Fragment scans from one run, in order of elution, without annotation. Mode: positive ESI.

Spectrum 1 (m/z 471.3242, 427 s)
[471.3275, 100.0]
[469.3552, 3.2]
[357.2189, 1.9]
[333.1728, 2.0]
[331.1972, 3.1]
[321.2447, 1.8]
[243.1281, 2.4]
[152.0387, 2.0]
[147.0639, 2.9]
[127.0298, 2.1]

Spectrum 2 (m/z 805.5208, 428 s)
[805.5289, 100.0]
[501.2838, 6.2]
[379.0208, 6.3]
[323.2611, 6.6]
[283.1635, 7.4]
[282.2623, 7.1]
[282.2334, 7.2]
[281.2437, 10.9]
[187.1212, 5.9]
[133.0853, 8.4]

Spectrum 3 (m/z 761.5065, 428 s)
[761.5010, 100.0]
[507.2864, 1.4]
[320.2668, 1.4]
[305.2404, 2.0]
[283.2626, 1.7]
[282.2554, 3.7]
[282.2102, 1.4]
[281.2532, 5.9]
[226.1145, 1.7]
[135.0000, 1.3]

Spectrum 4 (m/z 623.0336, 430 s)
[623.0283, 85.1]
[558.0109, 31.4]
[540.0001, 100.0]
[477.9863, 39.4]
[475.9905, 23.4]
[455.9833, 23.3]
[415.9690, 15.0]
[413.9721, 12.8]
[393.9677, 28.2]
[331.9515, 13.5]

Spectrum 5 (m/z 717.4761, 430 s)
[717.4769, 100.0]
[715.8534, 1.7]
[571.8127, 1.8]
[396.8960, 1.5]
[339.0999, 1.5]
[323.2538, 1.6]
[321.2441, 1.7]
[282.2540, 2.7]
[281.2441, 2.0]
[177.1118, 3.5]

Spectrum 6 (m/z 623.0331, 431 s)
[623.0312, 94.2]
[558.0167, 37.5]
[540.0067, 100.0]
[477.9893, 37.7]
[475.9944, 26.3]
[455.9861, 19.2]
[415.9710, 14.4]
[413.9763, 15.4]
[393.9707, 25.1]
[281.2463, 80.1]

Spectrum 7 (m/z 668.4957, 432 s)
[665.4262, 4.5]
[623.0357, 7.1]
[622.0295, 22.9]
[540.0295, 5.0]
[413.9460, 3.2]
[282.2452, 13.2]
[281.2490, 100.0]
[263.2326, 5.7]
[149.0872, 3.3]
[99.0810, 3.1]

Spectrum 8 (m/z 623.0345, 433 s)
[623.0334, 96.9]
[558.0175, 34.8]
[540.0056, 100.0]
[477.9897, 48.5]
[475.9938, 28.3]
[455.9884, 23.1]
[413.9788, 19.2]
[393.9738, 28.6]
[331.9566, 17.6]
[281.2492, 24.9]

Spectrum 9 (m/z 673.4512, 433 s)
[673.4482, 100.0]
[671.4217, 11.4]
[613.3048, 4.6]
[495.0131, 4.4]
[332.2757, 4.4]
[323.2643, 4.4]
[290.1851, 4.6]
[228.1014, 5.2]
[213.0503, 6.1]
[178.1708, 5.0]

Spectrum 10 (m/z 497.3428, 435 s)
[497.3439, 100.0]
[354.8311, 2.3]
[319.1831, 2.5]
[280.0422, 2.3]
[275.1453, 2.3]
[275.0066, 2.2]
[243.1205, 2.2]
[227.2005, 2.7]
[223.0858, 2.2]
[183.0587, 2.6]

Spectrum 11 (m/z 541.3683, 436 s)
[541.3705, 100.0]
[527.3544, 6.8]
[285.3044, 5.7]
[257.2333, 6.0]
[215.1332, 6.0]
[191.1319, 6.0]
[185.0928, 5.6]
[173.1362, 6.2]
[140.0657, 5.5]
[118.0863, 6.8]

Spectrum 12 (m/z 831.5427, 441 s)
[831.5379, 100.0]
[829.5386, 1.4]
[449.3402, 1.2]
[345.2014, 1.1]
[309.2654, 3.0]
[308.2612, 3.9]
[307.2628, 2.6]
[225.0433, 1.3]
[123.0267, 1.3]
[109.1023, 1.1]

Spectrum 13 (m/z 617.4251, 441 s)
[617.4176, 100.0]
[558.0054, 2.3]
[540.0050, 7.3]
[477.9843, 3.8]
[475.9865, 3.8]
[415.9716, 1.5]
[393.9674, 1.8]
[375.1930, 2.0]
[331.9533, 1.6]
[269.2479, 2.6]

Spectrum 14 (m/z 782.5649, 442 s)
[780.5449, 4.7]
[779.5424, 13.4]
[353.2988, 3.1]
[309.2690, 8.7]
[308.2641, 26.7]
[307.2592, 100.0]
[289.2499, 3.6]
[184.0699, 5.1]
[177.1069, 6.4]
[109.0977, 5.5]

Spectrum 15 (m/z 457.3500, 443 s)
[457.3473, 100.0]
[455.2470, 14.4]
[331.2130, 5.7]
[331.1473, 5.7]
[242.0822, 5.4]
[232.1631, 6.0]
[182.8922, 6.2]
[149.0800, 5.0]
[142.9367, 10.6]
[119.0090, 7.6]

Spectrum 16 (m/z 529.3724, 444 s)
[529.3666, 100.0]
[485.2805, 3.1]
[322.2544, 2.6]
[321.2346, 2.9]
[287.1542, 4.3]
[268.1244, 2.6]
[218.0328, 2.3]
[201.1291, 2.5]
[173.0689, 2.4]
[163.1046, 2.4]

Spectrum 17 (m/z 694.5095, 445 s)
[694.5028, 3.0]
[692.4958, 12.5]
[691.4976, 23.7]
[691.3843, 3.0]
[321.2453, 3.3]
[308.2707, 25.3]
[307.2635, 100.0]
[307.2173, 5.5]
[133.0888, 11.0]
[95.0884, 8.1]

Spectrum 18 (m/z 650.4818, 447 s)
[650.4791, 5.1]
[648.4734, 49.5]
[647.4717, 76.0]
[308.2671, 26.8]
[307.2642, 100.0]
[307.2209, 5.3]
[261.2235, 5.2]
[149.1341, 5.1]
[133.0883, 10.0]
[123.1217, 5.0]

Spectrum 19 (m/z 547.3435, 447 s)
[545.3782, 12.9]
[335.2899, 8.6]
[325.2769, 11.7]
[308.2672, 20.8]
[307.2640, 45.5]
[284.2650, 22.7]
[283.3250, 8.3]
[283.2654, 100.0]
[283.2260, 9.6]
[133.0892, 15.8]

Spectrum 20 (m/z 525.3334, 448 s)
[525.3301, 11.8]
[523.3594, 100.0]
[377.2108, 2.1]
[284.2618, 6.5]
[283.2626, 31.0]
[283.2228, 2.7]
[243.1266, 2.2]

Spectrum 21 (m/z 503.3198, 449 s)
[503.3208, 30.8]
[501.3646, 3.6]
[403.2376, 2.5]
[309.2648, 2.1]
[308.2705, 6.2]
[307.2626, 18.8]
[284.2646, 17.0]
[283.2622, 100.0]
[177.1152, 4.4]
[123.1158, 2.9]

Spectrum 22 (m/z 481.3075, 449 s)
[481.3083, 53.8]
[479.3330, 87.8]
[421.2430, 2.3]
[285.2738, 2.8]
[284.2653, 20.2]
[283.2627, 100.0]
[283.2165, 2.7]
[177.1124, 2.6]

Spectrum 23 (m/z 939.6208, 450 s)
[939.6207, 100.0]
[935.6800, 0.9]
[379.2771, 0.7]
[327.2885, 0.8]
[285.2681, 1.3]
[284.2650, 7.0]
[283.2630, 12.0]
[283.2260, 0.6]
[177.1093, 0.7]
[133.0849, 1.4]

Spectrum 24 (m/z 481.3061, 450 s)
[481.3126, 26.4]
[479.3375, 78.0]
[397.3317, 4.0]
[377.2099, 4.9]
[319.1026, 3.2]
[284.2665, 16.3]
[283.2644, 100.0]
[109.0956, 3.2]
[99.0851, 3.3]
[95.0816, 3.3]

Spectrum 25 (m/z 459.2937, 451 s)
[459.2941, 56.0]
[421.2509, 2.7]
[379.3196, 4.8]
[307.2559, 3.7]
[285.2825, 5.9]
[284.2631, 35.1]
[283.2632, 100.0]
[133.0834, 3.1]
[123.1176, 3.2]
[121.0987, 4.8]

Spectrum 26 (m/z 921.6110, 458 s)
[921.6094, 100.0]
[311.2846, 1.0]
[310.2819, 3.9]
[309.2774, 5.7]

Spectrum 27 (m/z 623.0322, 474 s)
[623.0323, 70.0]
[558.0159, 31.6]
[540.0067, 100.0]
[477.9907, 33.1]
[475.9936, 22.8]
[455.9863, 23.3]
[413.9769, 17.4]
[393.9711, 26.4]
[331.9536, 14.2]
[297.2799, 18.5]

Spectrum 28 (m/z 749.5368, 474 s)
[749.5381, 100.0]
[747.5182, 11.6]
[747.4117, 1.6]
[746.5002, 1.5]
[394.2968, 0.8]
[393.3044, 1.2]
[310.2802, 1.1]
[309.2774, 3.2]
[283.2670, 0.8]
[187.0976, 1.1]

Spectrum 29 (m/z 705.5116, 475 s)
[705.5099, 100.0]
[703.4904, 13.3]
[702.4860, 1.9]
[702.3835, 0.6]
[701.4881, 0.6]
[309.2770, 0.7]

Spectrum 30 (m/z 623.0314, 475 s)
[623.0322, 79.2]
[558.0161, 27.2]
[540.0054, 100.0]
[477.9887, 36.9]
[475.9938, 23.5]
[455.9873, 19.4]
[415.9733, 13.8]
[413.9760, 13.7]
[393.9704, 20.3]
[297.2809, 13.6]

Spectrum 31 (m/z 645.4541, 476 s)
[645.4589, 100.0]
[643.4365, 5.0]
[393.3180, 2.5]
[331.2641, 2.8]
[298.2829, 3.9]
[297.2775, 3.5]
[255.0682, 2.7]
[178.1187, 2.7]
[171.0129, 3.1]
[112.0534, 2.8]

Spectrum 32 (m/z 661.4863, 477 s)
[661.4842, 100.0]
[659.4626, 11.9]
[658.4608, 0.9]

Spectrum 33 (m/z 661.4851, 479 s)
[661.4824, 100.0]
[659.4370, 52.7]
[658.4708, 21.7]
[658.3600, 4.3]
[435.3006, 3.3]
[323.2574, 7.2]
[309.2780, 25.9]
[283.2604, 6.9]
[272.9996, 3.6]
[133.0996, 3.3]

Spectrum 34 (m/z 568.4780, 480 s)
[551.4513, 19.7]
[327.1991, 36.3]
[313.3074, 14.2]
[284.2632, 17.2]
[283.2635, 58.7]
[225.2579, 20.1]
[177.1100, 92.0]
[155.1766, 13.4]
[134.0863, 11.8]
[133.0852, 100.0]

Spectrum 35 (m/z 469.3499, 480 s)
[469.3505, 100.0]
[467.3445, 4.0]
[233.0789, 2.0]
[218.0856, 3.1]
[163.9447, 1.9]
[134.0697, 1.8]
[133.1031, 2.3]
[120.0864, 2.0]
[113.0578, 1.9]
[95.0854, 4.7]

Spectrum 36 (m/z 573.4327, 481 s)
[573.4343, 100.0]
[571.3828, 17.0]
[570.4041, 1.9]
[383.1941, 0.6]
[311.1982, 0.5]
[309.2609, 1.0]
[283.2611, 1.1]
[243.1167, 0.6]
[190.0849, 0.5]
[159.1208, 0.5]

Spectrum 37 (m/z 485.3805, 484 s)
[485.3809, 100.0]
[483.3642, 33.8]
[483.3307, 33.8]
[457.3100, 1.9]
[373.8665, 1.4]
[309.2747, 2.1]
[234.9074, 1.5]
[193.1353, 1.9]
[153.0918, 1.6]
[107.0839, 1.5]

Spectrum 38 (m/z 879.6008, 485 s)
[879.6004, 100.0]
[877.5811, 2.7]
[875.5724, 1.4]
[791.5321, 1.1]
[313.2986, 1.3]
[312.2985, 7.4]
[311.2947, 10.7]
[311.2661, 2.1]
[309.2857, 2.5]
[109.1003, 1.1]

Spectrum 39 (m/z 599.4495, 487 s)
[599.4450, 100.0]
[597.3951, 98.0]
[597.3226, 2.1]
[309.2751, 2.4]

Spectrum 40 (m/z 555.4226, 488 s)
[555.4225, 100.0]
[553.3704, 73.4]
[311.2960, 2.4]
[271.1115, 3.9]

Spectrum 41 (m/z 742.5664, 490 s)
[740.5002, 21.7]
[739.4958, 33.0]
[313.3007, 2.5]
[312.2980, 22.3]
[311.2934, 100.0]

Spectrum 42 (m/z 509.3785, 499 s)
[340.3365, 63.7]
[322.2311, 84.7]
[321.2626, 84.7]
[312.2979, 73.6]
[183.1300, 83.5]
[166.0901, 63.7]
[165.0721, 66.0]
[164.0671, 100.0]
[161.1350, 75.8]
[109.1067, 93.5]

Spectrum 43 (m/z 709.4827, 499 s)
[707.4551, 32.8]
[706.4704, 30.8]
[371.1941, 22.4]
[326.2946, 23.4]
[325.3014, 100.0]
[312.2880, 49.0]
[311.2915, 86.2]
[309.2784, 59.9]
[135.1225, 25.1]
[133.0755, 26.4]

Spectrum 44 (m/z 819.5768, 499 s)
[817.5749, 34.0]
[312.3055, 48.9]
[311.2914, 63.4]
[311.2595, 23.9]
[309.2744, 100.0]
[284.2786, 21.7]
[283.2664, 20.1]
[185.1271, 39.4]
[185.1061, 30.4]
[184.0717, 20.3]

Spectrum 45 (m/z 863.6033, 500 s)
[863.6044, 100.0]
[861.5807, 5.2]
[860.5740, 4.0]
[859.5721, 3.2]
[311.2885, 9.3]
[309.2736, 10.0]
[284.2664, 4.0]
[283.2619, 15.6]
[255.1587, 8.2]
[185.1146, 4.0]

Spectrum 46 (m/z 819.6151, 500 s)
[817.5178, 34.9]
[815.5341, 26.5]
[815.4849, 18.6]
[312.2939, 74.7]
[311.2970, 65.3]
[309.2692, 75.6]
[283.2601, 100.0]
[229.1436, 41.9]
[185.1108, 61.6]
[135.0946, 23.0]

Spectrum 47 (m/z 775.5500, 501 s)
[771.5438, 26.2]
[611.3830, 25.0]
[313.2654, 31.5]
[312.2972, 35.5]
[311.3083, 46.1]
[309.2789, 100.0]
[185.1103, 45.7]
[185.0974, 30.2]
[177.1118, 21.8]
[162.8885, 22.2]

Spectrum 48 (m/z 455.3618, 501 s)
[453.3385, 100.0]
[452.3697, 51.2]
[376.0907, 35.0]
[277.2071, 35.0]
[267.0938, 35.0]
[253.0681, 37.5]
[155.0214, 41.2]
[133.0960, 32.5]
[101.0485, 42.5]
[97.0696, 43.7]

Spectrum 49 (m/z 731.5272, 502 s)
[731.5359, 100.0]
[729.4712, 1.2]
[728.5396, 1.7]
[312.3010, 1.4]
[312.2687, 1.5]
[311.3021, 1.8]
[309.2752, 1.9]
[284.8184, 0.9]
[185.1156, 1.2]
[133.0821, 1.3]

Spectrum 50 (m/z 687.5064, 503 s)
[687.5067, 100.0]
[685.4877, 2.1]
[403.2335, 0.9]
[360.3070, 0.7]
[313.2804, 0.8]
[312.2926, 1.4]
[311.2914, 1.8]
[309.2757, 1.4]
[297.1439, 0.9]
[109.1060, 0.9]

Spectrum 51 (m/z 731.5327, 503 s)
[729.5312, 11.1]
[729.4883, 12.8]
[728.4923, 8.2]
[394.3033, 21.8]
[393.2964, 100.0]
[312.2972, 26.3]
[311.2973, 11.0]
[309.2758, 20.2]
[281.1764, 10.2]
[185.1148, 20.5]

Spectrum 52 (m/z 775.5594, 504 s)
[775.5479, 100.0]
[773.5460, 7.7]
[772.5101, 10.1]
[771.5135, 8.6]
[434.2331, 2.7]
[413.2689, 2.9]
[410.2398, 2.7]
[309.2570, 2.3]
[193.0439, 2.6]
[184.8928, 2.5]

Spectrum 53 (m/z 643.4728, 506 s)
[643.4675, 100.0]
[641.4492, 3.2]
[359.2091, 1.2]
[359.1819, 1.0]
[313.3034, 1.4]
[312.3017, 0.9]
[311.3186, 1.1]
[311.2854, 2.1]
[310.3067, 1.0]
[309.2885, 2.0]

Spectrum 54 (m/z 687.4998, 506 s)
[685.4747, 64.9]
[684.4857, 100.0]
[684.4011, 16.1]
[683.5092, 24.9]
[683.4681, 18.5]
[312.2963, 47.7]
[311.2911, 19.3]
[283.2785, 27.2]
[229.1440, 16.5]
[175.1108, 15.0]

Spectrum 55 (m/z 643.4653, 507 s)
[641.4646, 100.0]
[640.4423, 51.7]
[359.1931, 29.3]
[312.3063, 23.1]
[309.2840, 26.7]

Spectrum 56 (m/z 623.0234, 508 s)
[623.0284, 93.5]
[558.0275, 31.1]
[540.0129, 100.0]
[477.9918, 36.4]
[476.0024, 27.5]
[455.9923, 17.1]
[415.9793, 18.8]
[413.9822, 21.7]
[393.9649, 17.7]
[311.2944, 19.2]

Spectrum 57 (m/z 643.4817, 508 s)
[643.4857, 100.0]
[641.4826, 5.2]
[641.4280, 4.2]
[359.2134, 1.4]
[313.2960, 0.8]
[312.3159, 1.0]
[311.3041, 0.8]
[284.2817, 0.8]
[283.2571, 1.0]
[107.9574, 0.8]

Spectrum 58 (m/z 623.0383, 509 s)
[621.4269, 11.2]
[558.0066, 26.1]
[541.0026, 12.4]
[539.9967, 100.0]
[477.9856, 39.7]
[475.9872, 23.8]
[455.9832, 16.9]
[415.9677, 14.2]
[413.9716, 12.9]
[393.9670, 19.4]

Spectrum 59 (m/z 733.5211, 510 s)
[733.5270, 66.8]
[731.5203, 100.0]
[339.2643, 3.5]
[312.2878, 6.5]
[311.2915, 16.1]
[309.2698, 13.7]
[283.2592, 6.1]
[215.1201, 4.3]
[127.0724, 3.1]
[125.0885, 4.5]

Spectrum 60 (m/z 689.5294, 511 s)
[689.5315, 81.4]
[687.5118, 100.0]
[687.4451, 35.5]
[403.2378, 2.7]
[311.2967, 4.5]
[309.2871, 5.0]
[309.2397, 3.6]
[283.2640, 2.4]
[215.1340, 2.5]

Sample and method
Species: Actinomycetes
Study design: Actinomycete strains were extracted with different solvents and profiled by LC-MS/MS to mine peptides and other novel compounds. The design compares extracts of several strains and extraction fractions.
Study: T ISH SEVEN STRAIN MODELLING
